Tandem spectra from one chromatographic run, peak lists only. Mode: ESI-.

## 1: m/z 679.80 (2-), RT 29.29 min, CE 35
Mz=656.67; h=100 | Mz=658.02; h=3 | Mz=1106.28; h=2 | Mz=1136.44; h=3 | Mz=1268.35; h=36 | Mz=1269.41; h=16 | Mz=1314.07; h=3

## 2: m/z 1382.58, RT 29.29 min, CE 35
Mz=1268.39; h=15 | Mz=1269.44; h=6 | Mz=1270.37; h=2 | Mz=1333.43; h=2 | Mz=1334.27; h=9 | Mz=1335.67; h=16 | Mz=1336.32; h=100

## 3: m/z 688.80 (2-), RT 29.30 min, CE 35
Mz=582.31; h=4 | Mz=604.23; h=3 | Mz=612.56; h=3 | Mz=635.72; h=18 | Mz=640.76; h=6 | Mz=641.84; h=3 | Mz=642.51; h=33 | Mz=643.21; h=13 | Mz=663.80; h=52 | Mz=665.41; h=100 | Mz=666.08; h=32 | Mz=670.23; h=3 | Mz=1120.68; h=3 | Mz=1226.63; h=5 | Mz=1227.50; h=4 | Mz=1286.36; h=20 | Mz=1287.46; h=15

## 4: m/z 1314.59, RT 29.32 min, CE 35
Mz=1268.29; h=100

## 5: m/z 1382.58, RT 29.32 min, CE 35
Mz=1268.32; h=12 | Mz=1269.32; h=5 | Mz=1290.34; h=3 | Mz=1334.26; h=5 | Mz=1335.56; h=12 | Mz=1336.21; h=100

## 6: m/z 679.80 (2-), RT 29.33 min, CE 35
Mz=516.12; h=3 | Mz=656.61; h=100 | Mz=658.09; h=4 | Mz=1136.32; h=3 | Mz=1268.30; h=39 | Mz=1269.43; h=12 | Mz=1314.08; h=5

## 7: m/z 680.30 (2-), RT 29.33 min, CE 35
Mz=516.08; h=2 | Mz=656.71; h=100 | Mz=657.67; h=2 | Mz=658.35; h=4 | Mz=1136.32; h=3 | Mz=1268.27; h=28 | Mz=1269.32; h=17 | Mz=1314.27; h=3

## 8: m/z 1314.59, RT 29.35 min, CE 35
Mz=1268.30; h=100

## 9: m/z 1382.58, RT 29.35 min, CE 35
Mz=1268.35; h=11 | Mz=1269.35; h=4 | Mz=1334.38; h=3 | Mz=1336.20; h=100

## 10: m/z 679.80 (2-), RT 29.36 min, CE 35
Mz=515.23; h=3 | Mz=516.04; h=7 | Mz=656.63; h=100 | Mz=658.72; h=2 | Mz=1106.35; h=2 | Mz=1136.30; h=4 | Mz=1267.75; h=4 | Mz=1268.36; h=38 | Mz=1269.35; h=9 | Mz=1314.17; h=4

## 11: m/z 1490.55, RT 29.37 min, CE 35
Mz=1106.31; h=4 | Mz=1136.30; h=12 | Mz=1137.30; h=4 | Mz=1268.38; h=100 | Mz=1269.35; h=40 | Mz=1270.34; h=12

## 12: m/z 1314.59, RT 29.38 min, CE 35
Mz=1268.32; h=100

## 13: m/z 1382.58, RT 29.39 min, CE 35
Mz=1268.32; h=10 | Mz=1269.33; h=4 | Mz=1290.31; h=2 | Mz=1333.43; h=2 | Mz=1334.32; h=4 | Mz=1335.58; h=9 | Mz=1336.19; h=100

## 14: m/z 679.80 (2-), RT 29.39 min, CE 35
Mz=516.11; h=3 | Mz=656.64; h=100 | Mz=1136.27; h=3 | Mz=1268.30; h=32 | Mz=1269.26; h=16 | Mz=1314.05; h=2

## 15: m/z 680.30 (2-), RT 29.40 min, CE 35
Mz=516.17; h=2 | Mz=656.70; h=100 | Mz=657.70; h=12 | Mz=659.00; h=3 | Mz=1136.26; h=3 | Mz=1137.34; h=2 | Mz=1268.32; h=28 | Mz=1269.31; h=17 | Mz=1270.36; h=4 | Mz=1313.99; h=4 | Mz=1315.16; h=3

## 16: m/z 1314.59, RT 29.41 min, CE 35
Mz=1268.33; h=100

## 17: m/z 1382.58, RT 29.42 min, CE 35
Mz=1268.33; h=10 | Mz=1269.43; h=4 | Mz=1290.32; h=2 | Mz=1334.35; h=3 | Mz=1336.11; h=100

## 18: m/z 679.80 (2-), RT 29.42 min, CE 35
Mz=516.12; h=3 | Mz=656.66; h=100 | Mz=658.19; h=3 | Mz=1136.49; h=3 | Mz=1268.31; h=41 | Mz=1269.34; h=13 | Mz=1314.12; h=5

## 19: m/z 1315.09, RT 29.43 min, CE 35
Mz=1268.33; h=100

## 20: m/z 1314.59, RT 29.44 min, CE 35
Mz=1268.33; h=100

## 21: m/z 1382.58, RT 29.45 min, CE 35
Mz=1268.30; h=10 | Mz=1269.42; h=6 | Mz=1334.31; h=3 | Mz=1335.54; h=8 | Mz=1336.20; h=100

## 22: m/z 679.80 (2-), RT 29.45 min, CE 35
Mz=656.68; h=100 | Mz=658.05; h=2 | Mz=658.89; h=3 | Mz=1136.26; h=4 | Mz=1137.21; h=2 | Mz=1268.34; h=29 | Mz=1269.35; h=19 | Mz=1313.97; h=3 | Mz=1315.13; h=2

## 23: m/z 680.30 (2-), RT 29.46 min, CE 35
Mz=516.00; h=6 | Mz=633.70; h=3 | Mz=656.51; h=100 | Mz=657.19; h=69 | Mz=658.37; h=4 | Mz=1136.14; h=2 | Mz=1268.36; h=44 | Mz=1269.39; h=26 | Mz=1270.37; h=10 | Mz=1314.08; h=8

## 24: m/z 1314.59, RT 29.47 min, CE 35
Mz=1268.32; h=100

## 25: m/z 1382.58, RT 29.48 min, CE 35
Mz=1268.38; h=9 | Mz=1269.37; h=5 | Mz=1334.30; h=3 | Mz=1336.14; h=100

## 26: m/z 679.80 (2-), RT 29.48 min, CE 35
Mz=516.08; h=5 | Mz=656.65; h=100 | Mz=657.81; h=4 | Mz=658.83; h=2 | Mz=1136.44; h=4 | Mz=1268.27; h=35 | Mz=1269.30; h=18 | Mz=1314.21; h=4

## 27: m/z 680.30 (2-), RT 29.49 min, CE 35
Mz=516.15; h=4 | Mz=656.50; h=100 | Mz=657.19; h=66 | Mz=658.49; h=5 | Mz=660.25; h=3 | Mz=1106.28; h=2 | Mz=1136.42; h=6 | Mz=1268.27; h=48 | Mz=1269.33; h=25 | Mz=1270.32; h=5 | Mz=1314.20; h=5 | Mz=1315.09; h=2

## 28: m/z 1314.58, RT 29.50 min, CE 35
Mz=1268.30; h=100

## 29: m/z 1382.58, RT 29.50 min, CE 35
Mz=1268.33; h=13 | Mz=1269.30; h=5 | Mz=1334.36; h=3 | Mz=1336.14; h=100

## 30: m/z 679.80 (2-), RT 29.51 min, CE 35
Mz=514.99; h=3 | Mz=516.03; h=8 | Mz=656.59; h=100 | Mz=658.00; h=3 | Mz=1136.44; h=2 | Mz=1268.37; h=35 | Mz=1269.42; h=10 | Mz=1314.14; h=5
